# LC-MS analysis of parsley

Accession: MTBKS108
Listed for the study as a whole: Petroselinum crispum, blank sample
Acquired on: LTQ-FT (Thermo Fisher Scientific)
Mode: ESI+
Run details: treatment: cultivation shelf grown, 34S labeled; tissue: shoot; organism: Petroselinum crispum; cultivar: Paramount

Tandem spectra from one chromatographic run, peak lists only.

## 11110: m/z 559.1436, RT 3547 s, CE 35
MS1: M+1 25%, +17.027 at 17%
	255.2446 = 23
	384.4285 = 13
	395.1737 = 35
	430.3679 = 18
	447.8721 = 15
	514.3147 = 19
	515.3066 = 42
	523.6332 = 26
	540.6978 = 100
	541.4570 = 65

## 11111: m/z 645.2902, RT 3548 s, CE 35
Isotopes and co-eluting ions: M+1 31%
	448.3174 = 4
	460.2836 = 3
	480.3217 = 2
	490.3954 = 6
	492.3459 = 10
	522.2307 = 32
	523.3566 = 6
	524.4555 = 1
	595.3387 = 4
	613.3054 = 100

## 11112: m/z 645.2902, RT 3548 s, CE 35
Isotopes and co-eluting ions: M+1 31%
	448.2946 = 3
	460.2822 = 2
	490.2603 = 4
	492.3137 = 7
	493.4033 = 2
	522.2755 = 25
	523.2964 = 9
	595.3574 = 3
	613.3305 = 100
	614.3328 = 32

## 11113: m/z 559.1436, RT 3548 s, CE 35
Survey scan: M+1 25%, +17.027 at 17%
	343.3818 = 16
	351.0428 = 17
	353.2098 = 15
	397.9531 = 39
	514.2775 = 15
	526.8760 = 17
	528.3859 = 34
	531.3170 = 17
	541.1850 = 99
	542.3615 = 100

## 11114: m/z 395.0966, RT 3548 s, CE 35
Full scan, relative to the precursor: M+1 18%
	118.8975 = 4
	127.0268 = 6
	146.9502 = 100
	165.0600 = 6
	213.0392 = 4
	231.0529 = 33
	255.1022 = 3
	273.1582 = 6
	291.1236 = 6
	377.2407 = 10

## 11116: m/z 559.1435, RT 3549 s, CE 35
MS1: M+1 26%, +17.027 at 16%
	273.1092 = 10
	311.0621 = 13
	382.9655 = 12
	395.2838 = 22
	435.2117 = 10
	465.0920 = 9
	496.9883 = 12
	528.9930 = 13
	540.5421 = 19
	541.3095 = 100

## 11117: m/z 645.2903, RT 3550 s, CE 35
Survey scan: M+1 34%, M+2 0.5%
	448.2813 = 4
	460.3289 = 3
	477.2049 = 1
	480.2736 = 2
	490.2252 = 5
	492.2914 = 9
	522.2718 = 33
	523.3057 = 6
	595.3937 = 4
	613.2564 = 100

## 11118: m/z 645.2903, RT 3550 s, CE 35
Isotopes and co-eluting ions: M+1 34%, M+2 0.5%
	448.1949 = 3
	480.2394 = 2
	490.2816 = 4
	492.2650 = 8
	493.2595 = 3
	522.2584 = 25
	523.3044 = 7
	595.2743 = 3
	613.3591 = 100
	614.3431 = 29

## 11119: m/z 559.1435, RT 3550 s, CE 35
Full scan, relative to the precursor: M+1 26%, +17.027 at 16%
	469.3965 = 16
	479.2440 = 14
	494.9297 = 15
	519.0162 = 18
	523.6896 = 30
	531.3185 = 17
	532.3141 = 16
	539.0415 = 20
	541.4299 = 100
	542.3596 = 44

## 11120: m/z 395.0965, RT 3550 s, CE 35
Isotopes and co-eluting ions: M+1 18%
	119.0479 = 4
	126.9365 = 6
	146.9680 = 100
	165.0285 = 4
	213.0553 = 6
	231.1149 = 27
	255.1262 = 2
	273.1698 = 5
	291.0866 = 6
	377.2440 = 12

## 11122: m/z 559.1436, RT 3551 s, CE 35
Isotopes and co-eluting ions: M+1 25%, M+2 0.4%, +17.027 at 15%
	230.9996 = 27
	393.0129 = 36
	395.0464 = 25
	399.3550 = 24
	414.7786 = 25
	513.3732 = 26
	515.2371 = 38
	530.7424 = 20
	540.3721 = 98
	541.3389 = 100

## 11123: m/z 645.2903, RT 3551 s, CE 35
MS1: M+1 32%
	448.3250 = 3
	460.3132 = 2
	477.2959 = 1
	480.2291 = 2
	490.2962 = 5
	492.3849 = 8
	522.2858 = 35
	523.3970 = 7
	595.3362 = 4
	613.2624 = 100

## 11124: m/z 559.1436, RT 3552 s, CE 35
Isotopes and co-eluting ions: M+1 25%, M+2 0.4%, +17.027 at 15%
	236.2080 = 14
	311.1791 = 23
	493.2009 = 13
	515.2383 = 19
	524.3720 = 12
	528.6080 = 14
	531.9439 = 13
	541.3090 = 100
	542.3281 = 32
	543.2714 = 12

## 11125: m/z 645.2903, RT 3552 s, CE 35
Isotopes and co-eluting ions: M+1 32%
	448.2358 = 2
	460.2988 = 2
	490.2422 = 4
	492.2710 = 8
	493.3526 = 2
	522.2773 = 27
	523.3260 = 9
	595.3295 = 4
	613.3047 = 100
	614.3000 = 31

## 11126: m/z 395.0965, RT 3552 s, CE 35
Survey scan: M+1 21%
	118.9760 = 4
	127.0334 = 6
	146.9452 = 100
	165.0476 = 5
	213.0050 = 5
	231.1262 = 34
	255.1661 = 2
	273.0949 = 4
	291.1881 = 5
	377.0402 = 14

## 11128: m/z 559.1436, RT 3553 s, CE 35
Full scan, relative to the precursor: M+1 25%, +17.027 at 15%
	430.4572 = 14
	436.1059 = 16
	443.1679 = 13
	466.3647 = 25
	479.8043 = 13
	515.5547 = 14
	516.9891 = 16
	522.2712 = 14
	540.4918 = 100
	541.3553 = 95

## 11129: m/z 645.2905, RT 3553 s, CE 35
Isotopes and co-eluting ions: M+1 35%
	299.1397 = 2
	448.2869 = 3
	460.2413 = 3
	480.3196 = 2
	490.2597 = 5
	492.3992 = 8
	522.2760 = 29
	523.3551 = 7
	595.3701 = 3
	613.2717 = 100

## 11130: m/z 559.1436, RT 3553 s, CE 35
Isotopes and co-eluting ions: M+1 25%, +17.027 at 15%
	395.2894 = 25
	396.1830 = 12
	398.8525 = 15
	440.9167 = 18
	500.3561 = 13
	515.6814 = 37
	517.0702 = 14
	531.5219 = 14
	541.4144 = 88
	542.3824 = 100

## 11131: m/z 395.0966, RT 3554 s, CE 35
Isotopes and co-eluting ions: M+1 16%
	119.0372 = 4
	127.0344 = 7
	146.9698 = 100
	165.0110 = 4
	213.0964 = 5
	231.0521 = 30
	255.1953 = 3
	273.1221 = 6
	291.0972 = 5
	377.3252 = 10

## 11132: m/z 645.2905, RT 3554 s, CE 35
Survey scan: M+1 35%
	299.2301 = 2
	448.2028 = 2
	490.3668 = 4
	492.1123 = 11
	493.2699 = 2
	522.2767 = 30
	523.3090 = 8
	595.3133 = 3
	613.2858 = 100
	614.3085 = 38

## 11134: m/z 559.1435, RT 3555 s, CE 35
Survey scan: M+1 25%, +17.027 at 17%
	315.9274 = 17
	394.3952 = 14
	395.0205 = 9
	436.0570 = 10
	514.7156 = 7
	515.5799 = 11
	523.2498 = 7
	531.2874 = 18
	540.4611 = 59
	541.3289 = 100

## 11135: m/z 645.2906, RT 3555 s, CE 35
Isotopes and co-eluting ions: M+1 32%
	448.2905 = 4
	460.3559 = 2
	490.3459 = 5
	492.2642 = 9
	522.2278 = 32
	523.3120 = 9
	524.4545 = 2
	595.3511 = 3
	613.3024 = 100
	627.3601 = 2

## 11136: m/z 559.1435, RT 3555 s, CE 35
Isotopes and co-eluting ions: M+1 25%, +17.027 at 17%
	413.3272 = 41
	415.2645 = 28
	499.2465 = 24
	514.8492 = 26
	516.4150 = 49
	531.6218 = 41
	532.4836 = 27
	541.3270 = 100
	542.2833 = 92
	543.1266 = 31

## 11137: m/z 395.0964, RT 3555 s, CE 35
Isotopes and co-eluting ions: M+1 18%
	119.0780 = 5
	127.0070 = 6
	146.9556 = 100
	165.1224 = 5
	212.9234 = 6
	231.0893 = 34
	255.0660 = 3
	273.0627 = 6
	291.0739 = 5
	377.2942 = 10

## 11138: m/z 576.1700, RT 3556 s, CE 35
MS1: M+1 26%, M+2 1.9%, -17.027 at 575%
	327.2057 = 5
	394.9350 = 100
	439.0695 = 7
	489.7636 = 5
	516.0005 = 5
	521.4888 = 5
	543.5938 = 12
	544.2585 = 22
	557.2774 = 20
	558.5551 = 63

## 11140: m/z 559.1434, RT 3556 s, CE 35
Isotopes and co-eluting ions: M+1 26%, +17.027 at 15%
	273.2032 = 11
	395.2289 = 11
	429.6664 = 11
	511.9835 = 17
	515.1614 = 14
	526.2426 = 9
	531.2886 = 19
	540.4756 = 86
	541.3121 = 100
	545.3429 = 11

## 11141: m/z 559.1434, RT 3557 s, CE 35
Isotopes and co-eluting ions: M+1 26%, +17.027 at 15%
	302.7518 = 23
	413.2230 = 25
	426.1762 = 27
	468.3862 = 21
	487.3984 = 24
	516.1702 = 37
	528.2944 = 25
	541.3507 = 100
	542.3050 = 72
	543.3419 = 92

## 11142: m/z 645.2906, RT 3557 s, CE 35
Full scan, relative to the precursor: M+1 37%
	448.1945 = 4
	460.2740 = 2
	490.2510 = 5
	492.2549 = 7
	522.2722 = 30
	523.3055 = 11
	524.2471 = 2
	595.4055 = 3
	613.2833 = 100
	627.4600 = 2

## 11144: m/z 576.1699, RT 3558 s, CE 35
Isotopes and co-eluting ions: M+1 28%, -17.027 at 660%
	394.2363 = 17
	395.1042 = 100
	438.4274 = 10
	510.9017 = 6
	516.2087 = 16
	541.0637 = 8
	544.2736 = 12
	557.3929 = 26
	558.4725 = 63
	559.6036 = 10

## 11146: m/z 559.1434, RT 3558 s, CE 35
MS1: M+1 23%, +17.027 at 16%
	367.1331 = 21
	395.0857 = 26
	436.4124 = 12
	437.4929 = 15
	477.2234 = 14
	490.9451 = 14
	515.3914 = 20
	523.2635 = 14
	540.4714 = 66
	541.4078 = 100

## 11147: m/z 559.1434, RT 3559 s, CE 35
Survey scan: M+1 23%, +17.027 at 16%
	389.0707 = 29
	413.3463 = 23
	431.3830 = 26
	433.2690 = 24
	485.2369 = 26
	516.5241 = 35
	528.3581 = 22
	530.4146 = 44
	541.3718 = 73
	542.5068 = 100

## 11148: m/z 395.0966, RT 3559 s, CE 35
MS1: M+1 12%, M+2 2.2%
	119.0084 = 4
	126.9820 = 7
	146.9361 = 100
	165.0467 = 4
	213.0898 = 4
	231.1118 = 33
	255.0858 = 3
	273.0112 = 6
	291.0744 = 6
	377.3135 = 11

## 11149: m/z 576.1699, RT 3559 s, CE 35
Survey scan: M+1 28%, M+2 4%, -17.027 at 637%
	367.3823 = 6
	382.3466 = 9
	394.3386 = 7
	395.1052 = 96
	438.2747 = 7
	501.5798 = 6
	541.1353 = 7
	557.4945 = 37
	558.5578 = 100
	559.8687 = 19

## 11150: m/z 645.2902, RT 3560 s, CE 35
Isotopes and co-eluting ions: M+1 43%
	448.1882 = 4
	460.3094 = 2
	490.2627 = 5
	492.3525 = 8
	522.2078 = 33
	523.2906 = 13
	524.3798 = 3
	595.4072 = 4
	613.3027 = 100
	627.3234 = 3

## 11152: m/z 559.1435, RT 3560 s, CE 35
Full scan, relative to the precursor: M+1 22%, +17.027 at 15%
	311.3210 = 13
	359.2338 = 10
	395.0334 = 11
	423.0406 = 18
	473.3746 = 14
	515.1636 = 13
	523.2629 = 14
	540.3026 = 42
	541.2890 = 100
	550.3039 = 10

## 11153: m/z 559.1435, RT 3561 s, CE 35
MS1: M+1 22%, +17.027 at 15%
	269.2666 = 14
	297.2982 = 16
	311.7483 = 13
	413.3812 = 13
	444.2714 = 15
	514.4277 = 17
	523.5549 = 13
	531.2991 = 14
	541.3726 = 100
	542.2616 = 35

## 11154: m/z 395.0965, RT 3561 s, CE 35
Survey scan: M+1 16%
	119.0112 = 5
	127.0202 = 6
	146.9587 = 100
	165.0613 = 6
	213.0343 = 4
	231.1538 = 28
	255.0995 = 3
	273.0781 = 5
	291.1804 = 7
	377.0980 = 12

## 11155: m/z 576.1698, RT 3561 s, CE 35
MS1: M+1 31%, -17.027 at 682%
	395.2101 = 100
	411.5060 = 9
	438.4586 = 10
	447.4036 = 6
	501.3540 = 6
	511.4106 = 9
	516.1667 = 6
	531.4628 = 12
	557.3480 = 35
	558.4473 = 90

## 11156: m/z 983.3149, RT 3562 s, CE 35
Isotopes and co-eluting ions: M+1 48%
	313.1096 = 10
	349.2165 = 9
	367.2015 = 10
	403.2833 = 10
	519.2007 = 100
	633.3104 = 13
	735.2876 = 43
	819.2577 = 11
	964.6058 = 11
	965.4810 = 19

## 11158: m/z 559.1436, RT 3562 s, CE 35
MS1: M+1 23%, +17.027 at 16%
	351.3021 = 18
	420.9066 = 11
	451.3031 = 11
	496.4576 = 15
	510.4349 = 17
	513.3016 = 19
	523.2798 = 12
	540.4156 = 31
	541.3238 = 100
	550.1220 = 17

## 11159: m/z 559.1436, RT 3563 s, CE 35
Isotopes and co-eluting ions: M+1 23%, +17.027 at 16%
	311.2747 = 40
	354.2040 = 29
	365.2445 = 25
	395.4314 = 47
	426.2697 = 25
	515.5280 = 70
	523.7294 = 34
	531.4719 = 33
	541.4071 = 100
	542.2032 = 92

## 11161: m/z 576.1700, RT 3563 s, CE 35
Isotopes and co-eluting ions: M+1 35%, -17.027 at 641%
	318.2184 = 5
	395.0317 = 100
	443.2827 = 5
	451.4174 = 10
	501.5105 = 6
	531.4861 = 8
	540.0744 = 8
	557.4901 = 33
	558.3489 = 28
	559.0676 = 26

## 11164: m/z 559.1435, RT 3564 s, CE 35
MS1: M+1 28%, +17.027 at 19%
	311.3354 = 30
	367.3043 = 40
	393.3583 = 25
	394.9208 = 27
	495.3173 = 30
	512.8076 = 31
	515.5460 = 40
	531.1491 = 21
	540.5795 = 100
	541.4465 = 92

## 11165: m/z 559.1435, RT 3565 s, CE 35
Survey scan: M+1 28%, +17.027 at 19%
	498.1843 = 20
	503.6783 = 19
	515.3329 = 22
	519.8356 = 24
	523.7401 = 18
	524.5029 = 23
	531.0255 = 24
	541.2676 = 100
	542.3033 = 64
	551.2061 = 27

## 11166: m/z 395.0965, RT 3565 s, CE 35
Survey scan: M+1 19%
	119.0718 = 5
	126.9565 = 5
	146.9269 = 100
	165.0708 = 5
	213.0708 = 3
	231.1086 = 26
	255.0517 = 2
	273.1536 = 6
	291.1272 = 8
	377.0809 = 15

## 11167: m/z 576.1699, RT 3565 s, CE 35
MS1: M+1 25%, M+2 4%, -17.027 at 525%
	359.0949 = 9
	394.4620 = 8
	395.0834 = 100
	436.4486 = 7
	444.2793 = 7
	530.9600 = 7
	532.3401 = 13
	544.5546 = 16
	557.3819 = 45
	558.5594 = 82

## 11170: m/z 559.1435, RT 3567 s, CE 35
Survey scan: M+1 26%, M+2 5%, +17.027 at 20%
	487.3505 = 8
	495.7479 = 9
	501.3655 = 7
	505.4573 = 7
	507.8611 = 8
	513.1432 = 8
	515.2816 = 15
	525.2440 = 8
	541.0737 = 100
	541.8907 = 8

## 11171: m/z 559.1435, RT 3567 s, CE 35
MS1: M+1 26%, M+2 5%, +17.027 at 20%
	395.0875 = 28
	470.0012 = 16
	472.3553 = 16
	498.7375 = 15
	514.4935 = 29
	515.3383 = 20
	531.2228 = 22
	541.4146 = 47
	542.2693 = 100
	543.4169 = 20

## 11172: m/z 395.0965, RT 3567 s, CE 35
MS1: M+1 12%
	118.9535 = 4
	126.9743 = 5
	146.9413 = 100
	165.0154 = 4
	213.0980 = 3
	231.1156 = 19
	273.1100 = 5
	291.1660 = 8
	376.4266 = 3
	377.2247 = 14

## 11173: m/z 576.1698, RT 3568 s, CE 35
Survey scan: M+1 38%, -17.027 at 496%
	395.0657 = 100
	447.2154 = 8
	451.4198 = 7
	514.2676 = 8
	531.3533 = 10
	539.0319 = 17
	557.3583 = 27
	558.4266 = 90
	561.3447 = 7
	566.6380 = 9

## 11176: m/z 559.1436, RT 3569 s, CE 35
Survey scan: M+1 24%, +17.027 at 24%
	285.1785 = 14
	353.4072 = 17
	395.2366 = 23
	448.4733 = 14
	485.7252 = 14
	515.4426 = 34
	527.6958 = 15
	528.6739 = 20
	540.2896 = 55
	541.3653 = 100

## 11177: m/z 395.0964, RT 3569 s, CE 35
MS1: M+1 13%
	118.9716 = 5
	126.9206 = 3
	146.9651 = 100
	165.0838 = 6
	213.0906 = 3
	231.0063 = 18
	254.9636 = 1
	273.0826 = 4
	291.0838 = 8
	377.1082 = 18

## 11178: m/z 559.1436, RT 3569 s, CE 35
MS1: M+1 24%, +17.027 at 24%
	270.1140 = 19
	311.1353 = 22
	450.4388 = 19
	497.5023 = 16
	515.4501 = 21
	516.2796 = 18
	524.0678 = 24
	528.3570 = 21
	541.3444 = 77
	542.0475 = 100

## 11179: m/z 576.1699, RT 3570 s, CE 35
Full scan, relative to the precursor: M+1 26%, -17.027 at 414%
	261.0605 = 7
	333.4027 = 7
	395.0699 = 100
	402.9304 = 7
	422.2373 = 17
	442.9920 = 11
	531.3683 = 30
	557.0965 = 28
	558.0300 = 21
	558.7369 = 21

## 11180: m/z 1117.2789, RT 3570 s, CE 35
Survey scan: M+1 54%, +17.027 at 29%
	441.1224 = 10
	486.1414 = 11
	617.3268 = 100
	774.3880 = 19
	776.6260 = 9
	979.2114 = 13
	1020.2001 = 15
	1055.2687 = 9
	1059.6340 = 21
	1098.5734 = 49

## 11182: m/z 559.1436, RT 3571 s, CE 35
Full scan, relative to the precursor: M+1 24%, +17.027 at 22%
	311.0966 = 27
	386.2019 = 19
	398.4330 = 13
	444.3527 = 21
	477.4460 = 22
	514.5759 = 18
	531.3445 = 14
	540.5281 = 65
	541.3774 = 100
	543.5074 = 17

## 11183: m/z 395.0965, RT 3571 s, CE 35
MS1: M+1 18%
	118.9879 = 4
	127.0423 = 4
	146.9785 = 100
	165.1200 = 5
	213.0358 = 3
	231.1268 = 12
	273.0833 = 4
	291.1213 = 11
	376.4492 = 2
	377.2219 = 17

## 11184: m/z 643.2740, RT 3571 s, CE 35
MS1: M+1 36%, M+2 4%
	478.3431 = 5
	490.3169 = 2
	520.3943 = 2
	522.3040 = 100
	611.4190 = 3
	625.2302 = 3

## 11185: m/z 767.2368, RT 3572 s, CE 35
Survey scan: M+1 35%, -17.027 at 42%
	301.2112 = 73
	302.0182 = 40
	303.0949 = 48
	465.2108 = 36
	519.2040 = 75
	681.1640 = 48
	723.5489 = 34
	730.6328 = 50
	731.3405 = 55
	748.9553 = 100

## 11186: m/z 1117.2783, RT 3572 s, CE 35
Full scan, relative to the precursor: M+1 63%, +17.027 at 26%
	599.1459 = 45
	617.0811 = 38
	735.5005 = 100
	749.5539 = 17
	816.8516 = 21
	936.5084 = 25
	969.5410 = 20
	1055.5065 = 16
	1098.6857 = 45
	1099.6921 = 29
